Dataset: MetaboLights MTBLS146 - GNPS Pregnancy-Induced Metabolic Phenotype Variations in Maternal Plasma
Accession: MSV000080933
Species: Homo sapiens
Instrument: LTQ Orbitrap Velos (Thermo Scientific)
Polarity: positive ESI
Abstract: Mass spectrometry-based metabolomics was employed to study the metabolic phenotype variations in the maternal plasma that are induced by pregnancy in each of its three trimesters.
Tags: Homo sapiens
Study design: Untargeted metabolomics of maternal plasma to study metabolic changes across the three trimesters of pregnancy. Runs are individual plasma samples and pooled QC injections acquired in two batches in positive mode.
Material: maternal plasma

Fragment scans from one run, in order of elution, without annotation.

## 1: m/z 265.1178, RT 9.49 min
<mz_values>136.153 147.140 219.155 220.166 223.103 237.152 247.291</mz_values>
<intensity_values>5.8 10.6 11.5 2.8 3.5 3.5 100.0</intensity_values>

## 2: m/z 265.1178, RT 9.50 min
<mz_values>136.164 147.152 219.132 220.130 223.090 237.066 247.266</mz_values>
<intensity_values>5.3 10.9 11.1 2.7 4.7 5.8 100.0</intensity_values>

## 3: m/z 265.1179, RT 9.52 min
<mz_values>84.118 129.151 130.103 136.144 147.157 207.207 219.144 220.157 223.042 233.126 237.070 247.255</mz_values>
<intensity_values>2.1 18.4 100.0 3.7 8.2 2.7 9.3 2.0 5.8 2.1 7.2 75.6</intensity_values>

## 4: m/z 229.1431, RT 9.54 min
<mz_values>83.116 111.112 129.102 141.129 147.101 183.100 193.125 197.044 201.167 211.132</mz_values>
<intensity_values>3.5 6.7 34.4 3.8 39.0 2.8 10.6 4.8 3.8 100.0</intensity_values>

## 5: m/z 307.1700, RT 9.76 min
<mz_values>151.169 163.191 165.159 177.136 185.063 195.085 223.155 237.238 247.243 248.130 251.176 257.179 261.196 262.245 263.193 271.221 275.082 277.189 279.264 288.235 289.200 293.099</mz_values>
<intensity_values>4.3 3.8 2.2 3.9 2.8 2.4 2.3 4.3 5.3 12.3 4.2 6.1 5.3 2.6 4.6 3.1 100.0 3.5 5.3 4.2 23.6 3.2</intensity_values>

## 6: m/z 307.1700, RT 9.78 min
<mz_values>151.181 163.091 165.206 177.212 195.157 199.117 215.270 237.208 239.278 247.294 248.119 251.257 261.170 263.155 271.319 275.138 277.117 279.185 289.274</mz_values>
<intensity_values>3.8 4.9 3.6 2.5 2.5 2.2 2.1 3.5 2.4 4.0 10.2 2.7 5.1 7.1 3.2 100.0 3.1 4.0 26.8</intensity_values>

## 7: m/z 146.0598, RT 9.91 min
<mz_values>100.076 102.127 103.033 103.991 104.992 113.996 114.962 116.020 116.978 118.091 119.111 127.061 128.042 129.027</mz_values>
<intensity_values>15.4 3.1 3.4 3.5 15.5 8.4 18.1 4.8 8.4 23.6 7.4 2.7 100.0 18.2</intensity_values>

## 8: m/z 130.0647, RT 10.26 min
<mz_values>57.079 58.036 74.081 84.078 85.021 86.102 86.967 88.057 98.092 99.090 102.101 103.102 109.121 112.085 113.119</mz_values>
<intensity_values>4.6 3.3 78.4 100.0 19.3 24.8 60.4 9.2 23.1 7.8 42.0 10.0 5.8 32.2 19.6</intensity_values>

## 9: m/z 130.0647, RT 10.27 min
<mz_values>69.080 72.102 83.049 85.064 86.085 87.018 91.034 93.126 96.966 98.118 98.990 99.967 101.124 103.065 110.053 112.064 113.085 114.144</mz_values>
<intensity_values>2.5 3.8 2.5 36.1 36.5 100.0 12.6 3.1 3.8 53.8 14.7 2.1 10.3 14.7 6.2 70.1 42.1 3.4</intensity_values>

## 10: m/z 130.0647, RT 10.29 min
<mz_values>58.057 72.048 74.054 84.050 85.006 86.059 87.013 99.098 100.094 101.038 102.062 103.040 112.144 113.132</mz_values>
<intensity_values>4.8 2.5 97.0 100.0 14.0 26.5 67.2 8.9 2.3 7.4 32.4 11.5 32.6 24.1</intensity_values>

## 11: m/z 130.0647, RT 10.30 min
<mz_values>74.086 84.077 85.024 86.097 87.056 88.115 98.083 101.126 102.112 103.077 112.101 113.007 115.148</mz_values>
<intensity_values>98.3 100.0 14.1 19.9 71.2 4.9 18.4 5.7 32.0 9.0 34.3 12.4 2.1</intensity_values>

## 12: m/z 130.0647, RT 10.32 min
<mz_values>55.994 72.088 74.057 84.060 85.109 86.980 89.071 98.113 99.073 101.089 102.072 112.125 113.072 114.890</mz_values>
<intensity_values>3.0 2.4 100.0 79.3 14.2 69.3 2.2 17.8 14.5 10.1 35.5 38.5 21.8 3.8</intensity_values>

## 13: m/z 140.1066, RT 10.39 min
<mz_values>55.002 82.110 95.119 97.049 107.076 108.143 109.082 111.113 112.088 113.151 121.160 122.095 123.097 124.128</mz_values>
<intensity_values>4.4 3.6 50.4 32.4 3.2 8.9 8.6 12.4 98.6 3.8 4.3 98.2 100.0 3.1</intensity_values>

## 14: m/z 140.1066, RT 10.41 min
<mz_values>81.111 82.056 95.101 96.070 97.031 109.044 111.037 112.100 113.103 122.114 123.100 124.157 127.090</mz_values>
<intensity_values>2.1 3.1 43.8 6.2 32.8 37.2 7.8 91.8 5.4 94.6 100.0 5.6 2.8</intensity_values>

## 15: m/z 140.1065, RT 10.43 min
<mz_values>55.086 69.081 84.080 95.120 96.082 97.016 98.103 105.093 107.111 108.096 109.031 112.090 121.081 122.099 123.083 124.064 127.065</mz_values>
<intensity_values>3.1 3.9 8.4 47.9 4.6 32.5 10.3 5.6 2.2 9.7 56.3 82.9 4.6 95.3 100.0 4.9 6.7</intensity_values>

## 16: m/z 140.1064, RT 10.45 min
<mz_values>95.131 96.115 97.023 108.119 109.041 111.134 112.143 113.148 121.079 122.128 123.111 127.103</mz_values>
<intensity_values>46.0 4.1 26.0 8.9 58.5 7.0 69.5 6.7 2.7 81.8 100.0 4.1</intensity_values>

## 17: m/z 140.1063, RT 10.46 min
<mz_values>84.094 94.126 97.032 98.115 108.129 109.038 112.101 121.161 122.118 123.098 127.135</mz_values>
<intensity_values>4.4 2.9 20.7 6.1 7.7 100.0 43.3 2.2 58.3 65.3 7.5</intensity_values>

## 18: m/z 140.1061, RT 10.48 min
<mz_values>82.066 95.080 96.101 97.074 98.093 99.053 108.041 109.004 112.143 122.080 123.084 126.959</mz_values>
<intensity_values>2.4 25.0 4.9 18.7 5.2 2.0 7.8 100.0 26.9 38.7 42.1 12.4</intensity_values>

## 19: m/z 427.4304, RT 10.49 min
<mz_values>357.399 394.832 395.468 409.349 413.450</mz_values>
<intensity_values>5.3 17.7 100.0 2.1 8.0</intensity_values>

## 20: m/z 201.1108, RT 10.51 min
<mz_values>88.062 101.115 111.053 129.050 145.185 147.047 153.151 155.147 157.063 159.127 165.165 169.078 173.098 183.094 184.090</mz_values>
<intensity_values>2.1 2.9 25.5 75.2 4.3 7.5 2.9 2.4 3.1 5.1 2.3 6.3 6.9 100.0 3.2</intensity_values>

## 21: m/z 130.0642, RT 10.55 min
<mz_values>70.031 84.065 84.998 86.066 87.008 97.033 98.089 99.124 100.132 103.117 113.137</mz_values>
<intensity_values>7.8 100.0 10.3 20.4 75.9 3.8 13.1 10.1 5.1 6.5 32.9</intensity_values>

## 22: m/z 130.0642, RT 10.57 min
<mz_values>74.059 84.097 85.047 86.093 87.005 99.096 101.057</mz_values>
<intensity_values>32.7 100.0 11.2 14.2 54.8 8.0 5.9</intensity_values>

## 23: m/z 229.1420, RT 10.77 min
<mz_values>111.114 129.101 141.121 147.085 173.152 183.151 184.136 185.137 186.011 187.140 193.216 197.085 199.076 201.217 211.184 214.188</mz_values>
<intensity_values>7.1 33.2 3.2 35.6 2.8 2.1 2.3 5.3 2.8 9.8 10.0 6.1 2.4 5.7 100.0 2.2</intensity_values>

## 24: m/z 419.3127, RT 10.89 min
<mz_values>127.143 149.013 167.062 266.265 275.238 293.244 320.241 348.384 374.341 376.410 383.146 387.305 391.318 400.452 401.316 402.276</mz_values>
<intensity_values>41.7 22.5 2.7 4.9 100.0 48.0 2.6 2.3 2.2 2.4 2.6 4.1 7.9 2.3 18.8 6.0</intensity_values>

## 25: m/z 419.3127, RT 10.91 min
<mz_values>127.150 149.071 266.267 275.130 275.806 293.264 306.303 373.252 375.386 376.347 383.349 387.231 391.316 401.317 402.333</mz_values>
<intensity_values>37.8 18.7 6.7 100.0 2.3 36.7 2.0 3.4 3.9 2.1 2.9 3.6 5.9 18.1 4.2</intensity_values>

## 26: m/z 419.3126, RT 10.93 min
<mz_values>127.091 149.030 167.160 266.264 275.150 275.782 293.252 320.248 332.232 373.341 374.297 375.325 383.197 387.384 391.295 401.375 402.344</mz_values>
<intensity_values>39.9 21.4 3.8 8.3 100.0 2.5 45.0 2.0 2.4 3.3 2.4 4.0 2.0 5.2 8.7 19.7 6.1</intensity_values>

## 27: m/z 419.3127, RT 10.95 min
<mz_values>127.096 148.995 167.047 266.188 275.145 293.211 373.302 374.299 387.378 391.259 400.324 401.310 402.270</mz_values>
<intensity_values>35.1 21.7 2.7 5.3 100.0 43.2 2.8 4.7 5.7 6.7 3.2 23.0 5.3</intensity_values>

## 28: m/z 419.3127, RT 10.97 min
<mz_values>127.136 149.047 167.055 266.290 275.203 293.241 306.239 308.382 318.267 322.384 334.324 354.773 373.367 374.312 375.256 376.438 387.445 391.295 400.454 401.391 402.342 410.172</mz_values>
<intensity_values>38.1 20.9 3.7 3.9 100.0 40.3 2.1 2.1 5.4 2.4 2.5 2.5 2.7 3.1 6.1 3.5 5.1 16.3 3.4 26.1 11.0 3.0</intensity_values>

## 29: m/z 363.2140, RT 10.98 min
<mz_values>121.148 147.189 209.175 223.213 225.218 239.236 241.210 249.238 251.256 263.287 267.276 269.302 279.287 281.289 285.294 291.302 297.287 299.293 309.286 315.311 327.290 345.306</mz_values>
<intensity_values>10.1 3.7 4.4 5.0 5.1 4.1 8.8 8.3 8.0 5.4 27.1 15.6 8.1 16.9 5.2 17.0 20.2 5.7 59.4 8.2 100.0 59.1</intensity_values>

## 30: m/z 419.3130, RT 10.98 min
<mz_values>127.145 149.030 167.032 208.183 266.320 275.132 293.192 306.271 318.300 336.329 350.321 364.280 373.251 374.326 375.373 376.392 383.186 387.364 391.295 400.425 401.317 402.293</mz_values>
<intensity_values>42.0 20.9 3.2 4.6 4.4 100.0 39.7 2.1 2.6 2.1 2.8 2.6 3.3 3.2 2.2 3.4 3.0 4.6 9.9 4.2 24.0 8.4</intensity_values>

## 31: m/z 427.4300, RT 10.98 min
<mz_values>339.401 357.367 395.404 396.093 399.249 409.358 410.334 413.392</mz_values>
<intensity_values>43.8 3.9 100.0 2.2 2.3 6.9 2.8 6.7</intensity_values>

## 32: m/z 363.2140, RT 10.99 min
<mz_values>121.117 175.141 209.205 223.202 225.185 239.204 241.220 249.206 251.268 263.241 267.263 269.249 279.323 281.248 285.273 291.290 297.311 299.371 309.292 315.303 327.322 345.301</mz_values>
<intensity_values>9.5 3.6 3.9 5.9 4.3 3.7 7.5 8.1 7.4 4.9 26.4 14.2 7.5 13.3 6.6 17.0 19.2 4.8 60.3 8.2 100.0 53.2</intensity_values>

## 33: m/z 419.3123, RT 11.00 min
<mz_values>127.145 149.012 208.210 266.274 275.180 293.240 336.293 373.322 374.327 375.426 383.374 387.390 391.299 400.445 401.317 402.291 410.920</mz_values>
<intensity_values>37.4 14.3 2.7 3.3 100.0 36.6 2.5 3.5 2.7 2.4 2.4 4.8 9.2 3.7 18.5 3.7 2.8</intensity_values>

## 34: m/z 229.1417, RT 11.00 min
<mz_values>83.113 101.134 111.065 129.103 141.102 144.184 145.192 147.128 169.209 184.207 187.131 193.108 194.225 201.192 202.191 211.175 212.109</mz_values>
<intensity_values>4.2 2.6 9.6 31.1 2.4 3.7 2.1 48.6 4.2 2.1 13.5 13.6 5.0 6.1 2.6 100.0 3.0</intensity_values>

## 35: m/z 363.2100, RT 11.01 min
<mz_values>121.091 147.117 223.203 225.191 239.213 241.215 249.226 251.212 263.226 265.164 267.201 269.215 279.279 281.240 285.229 291.232 297.272 299.305 309.276 315.298 327.271 345.292</mz_values>
<intensity_values>9.3 3.8 4.9 5.2 3.8 8.0 7.1 7.1 4.3 3.9 26.0 13.1 7.6 15.3 4.6 17.4 19.2 6.0 58.9 6.5 100.0 54.3</intensity_values>

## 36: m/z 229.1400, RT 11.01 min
<mz_values>83.103 88.078 111.105 117.133 129.107 141.133 144.130 147.057 159.154 169.121 183.174 185.040 187.061 193.076 194.163 197.123 199.064 201.078 202.138 211.127 212.190 215.125</mz_values>
<intensity_values>5.4 3.9 5.7 2.2 38.8 6.8 2.7 50.3 2.9 2.2 3.4 3.9 12.0 10.6 4.0 9.0 2.7 5.0 2.2 100.0 5.2 2.5</intensity_values>

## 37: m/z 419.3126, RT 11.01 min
<mz_values>127.172 149.024 208.070 266.292 275.163 293.267 306.349 362.337 363.356 373.318 374.244 375.392 383.348 387.390 391.388 400.711 401.394 402.337</mz_values>
<intensity_values>40.2 20.2 2.5 3.9 100.0 40.7 2.2 2.4 2.2 3.4 2.1 3.1 2.9 3.4 9.3 6.2 23.1 5.8</intensity_values>

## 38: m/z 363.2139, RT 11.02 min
<mz_values>121.114 147.162 223.268 225.196 239.255 241.219 249.218 251.221 263.246 267.260 269.248 279.248 281.246 285.246 291.252 297.281 299.332 309.284 315.298 327.280 327.893 345.276</mz_values>
<intensity_values>11.3 4.5 6.2 5.5 5.1 7.7 8.1 8.6 5.0 32.4 16.1 9.5 16.5 5.8 17.4 21.3 6.8 63.1 9.2 100.0 5.0 62.3</intensity_values>

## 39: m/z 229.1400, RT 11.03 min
<mz_values>111.153 129.097 141.168 144.079 147.060 159.208 169.158 173.160 176.150 183.207 185.159 187.169 193.124 194.156 197.122 199.215 201.171 211.160 212.262 214.258</mz_values>
<intensity_values>5.1 40.2 4.5 3.6 52.1 2.8 2.9 4.4 4.4 5.6 2.4 10.4 14.7 4.9 8.2 5.0 6.8 100.0 7.1 2.4</intensity_values>

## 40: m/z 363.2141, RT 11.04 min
<mz_values>121.103 223.158 225.129 239.254 241.203 249.205 251.196 263.313 267.233 269.217 279.241 281.253 285.235 291.243 297.266 299.274 301.375 309.257 315.261 327.255 327.940 345.255</mz_values>
<intensity_values>10.6 6.7 5.1 4.2 8.2 8.6 8.9 5.0 29.3 13.9 7.4 15.8 6.2 15.9 22.8 5.3 4.2 59.7 8.6 100.0 4.0 62.5</intensity_values>

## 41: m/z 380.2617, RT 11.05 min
<mz_values>121.037 135.052 139.019 153.059 167.055 181.044 209.131 210.078 279.231 280.223 336.313 362.297</mz_values>
<intensity_values>2.7 2.2 8.0 5.2 22.8 10.7 19.9 100.0 21.1 29.0 2.5 2.6</intensity_values>

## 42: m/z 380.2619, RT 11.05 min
<mz_values>121.092 135.028 139.027 153.027 167.020 181.064 209.113 210.060 279.192 280.227 336.299 362.306 380.263</mz_values>
<intensity_values>2.7 2.8 6.6 4.8 20.0 10.8 23.1 100.0 16.8 24.4 2.3 2.4 2.8</intensity_values>

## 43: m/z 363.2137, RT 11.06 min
<mz_values>121.084 223.149 225.169 241.162 249.221 251.174 256.297 263.233 267.237 269.231 279.220 281.214 285.226 291.237 297.240 299.261 300.374 309.242 315.285 327.247 327.963 345.208</mz_values>
<intensity_values>10.0 5.7 5.3 9.3 7.7 8.6 4.6 5.4 29.3 14.5 7.6 15.2 5.6 16.9 23.6 5.7 15.4 60.6 7.1 100.0 4.4 59.7</intensity_values>

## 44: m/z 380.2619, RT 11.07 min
<mz_values>121.006 135.115 139.012 153.055 167.013 181.023 209.092 210.073 279.218 280.207 336.209</mz_values>
<intensity_values>2.5 2.4 6.4 4.4 16.4 9.2 21.8 100.0 13.7 19.4 2.9</intensity_values>

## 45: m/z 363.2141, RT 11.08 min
<mz_values>121.123 175.167 201.147 209.169 223.208 225.252 239.216 249.294 251.272 263.296 267.282 269.284 279.247 281.259 285.305 291.279 297.310 299.330 309.316 315.283 327.322 345.357</mz_values>
<intensity_values>12.5 3.8 4.0 4.5 5.5 5.2 4.4 8.1 8.4 4.4 28.4 16.0 9.4 15.8 5.6 18.1 23.7 6.5 66.9 7.3 100.0 60.2</intensity_values>

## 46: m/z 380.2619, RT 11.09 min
<mz_values>121.110 135.044 139.038 153.048 167.056 181.049 209.120 210.092 279.208 280.238 336.313 362.410</mz_values>
<intensity_values>2.5 2.2 7.0 4.8 17.1 10.0 19.7 100.0 14.3 20.7 2.4 2.5</intensity_values>

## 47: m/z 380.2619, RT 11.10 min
<mz_values>120.963 139.000 153.037 167.033 181.049 209.100 210.060 279.207 280.188 336.320 362.280</mz_values>
<intensity_values>2.1 6.1 4.3 17.5 9.8 20.5 100.0 13.5 21.3 2.6 2.6</intensity_values>

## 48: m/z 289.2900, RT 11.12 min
<mz_values>88.103 89.096 102.136 106.095 107.101 245.288</mz_values>
<intensity_values>27.8 3.7 7.9 100.0 11.7 2.3</intensity_values>

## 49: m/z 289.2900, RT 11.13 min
<mz_values>107.120 213.153 257.195 261.209 272.239</mz_values>
<intensity_values>100.0 2.5 4.7 2.2 6.1</intensity_values>

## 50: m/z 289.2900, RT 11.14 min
<mz_values>90.103 107.142 201.239 202.220 204.063 213.034 215.196 219.023 229.258 261.195 272.260</mz_values>
<intensity_values>2.6 100.0 2.5 3.3 4.2 2.6 4.9 3.5 2.4 5.3 5.2</intensity_values>

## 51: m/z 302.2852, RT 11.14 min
<mz_values>103.093 104.107 131.108 132.124 141.138 150.095 155.121 158.172 159.120 173.151 183.152 201.131 202.142 207.147 219.150 220.186 228.222 240.279 241.274 246.282 284.184 285.254</mz_values>
<intensity_values>3.1 13.3 6.2 42.0 3.5 3.9 4.8 3.1 3.3 12.6 23.1 100.0 36.0 3.4 4.6 4.2 9.6 24.6 12.6 16.4 3.6 50.7</intensity_values>

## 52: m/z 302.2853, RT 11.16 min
<mz_values>90.072 104.100 115.073 131.129 132.121 141.135 150.127 155.109 158.198 159.200 173.168 183.151 201.155 202.152 219.281 220.213 228.266 240.304 241.297 246.288 284.310 285.246</mz_values>
<intensity_values>2.5 11.3 2.8 4.6 37.8 3.3 3.6 4.3 2.5 3.0 12.2 20.5 100.0 38.1 4.4 4.0 8.0 11.9 7.3 19.0 2.7 39.5</intensity_values>

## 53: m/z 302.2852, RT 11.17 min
<mz_values>90.056 103.082 104.107 131.128 132.121 141.146 150.126 155.146 158.156 159.120 173.139 176.158 183.159 201.167 202.136 219.126 220.142 228.209 240.288 241.258 246.269 285.255</mz_values>
<intensity_values>2.2 4.2 13.1 7.9 43.4 3.8 3.2 5.4 5.0 2.9 14.0 3.3 23.2 100.0 39.5 3.1 4.2 10.1 4.3 3.5 18.8 22.7</intensity_values>

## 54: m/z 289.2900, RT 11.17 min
<mz_values>88.121 89.121 102.142 106.129 107.136 226.266 245.290 271.317 272.003</mz_values>
<intensity_values>44.8 3.3 26.1 100.0 8.8 4.7 5.2 80.3 2.9</intensity_values>

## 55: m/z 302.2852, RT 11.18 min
<mz_values>90.070 103.085 104.094 115.099 116.096 131.124 132.119 141.107 150.115 155.114 158.177 159.195 173.124 176.162 183.153 201.144 202.152 219.148 220.192 228.241 246.286 285.230</mz_values>
<intensity_values>3.2 7.9 23.8 3.5 2.7 16.3 58.9 3.5 6.5 4.1 9.1 3.0 11.4 6.9 19.0 100.0 43.7 3.4 5.0 9.1 19.2 16.5</intensity_values>

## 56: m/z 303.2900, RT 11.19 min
<mz_values>104.130 105.093 115.139 132.124 133.121 141.128 150.125 155.153 158.159 159.167 170.204 173.152 176.153 183.136 184.143 201.145 202.132 203.135 219.127 220.157 228.236 246.262</mz_values>
<intensity_values>35.4 2.6 3.6 100.0 8.3 4.3 8.3 4.3 15.8 4.6 3.2 11.8 11.1 19.7 5.4 90.9 52.0 5.3 3.0 4.4 8.6 16.1</intensity_values>

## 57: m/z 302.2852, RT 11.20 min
<mz_values>90.032 103.092 104.089 115.144 129.156 131.096 132.101 150.101 155.066 158.126 159.059 173.077 176.115 183.128 201.143 202.119 219.200 220.198 228.208 241.267 246.269 285.192</mz_values>
<intensity_values>4.0 12.9 28.9 3.9 2.7 23.1 89.2 6.2 4.2 13.0 3.6 12.3 9.9 22.6 100.0 47.3 4.0 5.2 9.5 2.7 15.7 13.6</intensity_values>

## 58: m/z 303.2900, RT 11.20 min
<mz_values>103.143 104.134 105.127 115.116 131.141 132.124 133.103 150.096 155.161 158.160 159.150 173.129 174.194 176.162 183.186 184.171 201.166 202.157 203.148 220.203 246.241 247.272</mz_values>
<intensity_values>13.6 36.3 3.6 3.0 27.2 100.0 13.1 8.0 3.7 15.8 6.0 9.4 3.1 11.0 16.9 6.5 71.9 54.6 9.4 4.4 12.3 4.1</intensity_values>

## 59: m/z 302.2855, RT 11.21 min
<mz_values>103.131 104.117 115.130 129.160 131.121 132.107 141.113 150.134 155.154 158.148 170.201 173.134 176.175 183.187 201.194 202.182 219.156 220.200 228.230 240.244 246.288 285.305</mz_values>
<intensity_values>13.0 33.4 3.4 2.4 22.8 90.5 4.4 7.9 5.2 16.9 3.0 9.8 12.6 22.6 100.0 45.6 3.6 4.2 8.0 3.0 17.9 9.9</intensity_values>

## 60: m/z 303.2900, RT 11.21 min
<mz_values>90.107 103.142 104.115 105.100 116.156 131.127 132.099 133.081 150.113 155.147 158.147 159.152 173.135 176.145 183.138 184.177 201.153 202.140 203.147 220.181 228.226 246.223</mz_values>
<intensity_values>3.2 13.6 36.1 3.5 3.3 25.1 100.0 10.9 7.8 3.7 15.8 5.6 9.0 10.9 16.2 6.1 68.8 51.1 7.2 3.3 6.4 12.3</intensity_values>

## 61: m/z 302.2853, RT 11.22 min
<mz_values>90.060 103.088 104.063 115.056 122.101 131.084 132.070 141.137 150.084 155.089 158.138 159.093 173.122 176.131 183.107 201.145 202.142 219.227 220.159 228.187 246.267 285.239</mz_values>
<intensity_values>4.3 14.0 32.4 3.1 2.8 25.8 97.9 3.6 10.2 4.1 14.1 3.6 15.7 11.7 21.9 100.0 47.8 3.4 4.5 9.5 21.1 10.1</intensity_values>

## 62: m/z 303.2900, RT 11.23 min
<mz_values>90.122 103.135 104.113 105.100 131.125 132.108 133.084 150.122 158.121 159.141 170.185 173.156 176.122 183.138 184.131 201.149 202.153 203.150 220.185 228.229 246.258 247.268</mz_values>
<intensity_values>3.4 14.0 35.3 4.0 25.0 100.0 15.3 8.1 17.1 5.7 3.7 9.5 11.9 14.2 6.5 64.6 51.0 8.7 3.6 5.8 11.0 4.8</intensity_values>

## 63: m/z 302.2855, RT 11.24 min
<mz_values>99.128 103.112 104.118 115.127 131.170 132.127 141.131 150.131 158.195 159.145 173.142 176.201 183.168 184.226 201.177 202.189 219.247 220.185 285.303</mz_values>
<intensity_values>2.6 12.1 27.5 3.8 21.6 88.0 3.2 7.7 12.6 3.2 12.2 9.5 22.3 2.8 100.0 42.7 3.9 3.9 10.1</intensity_values>
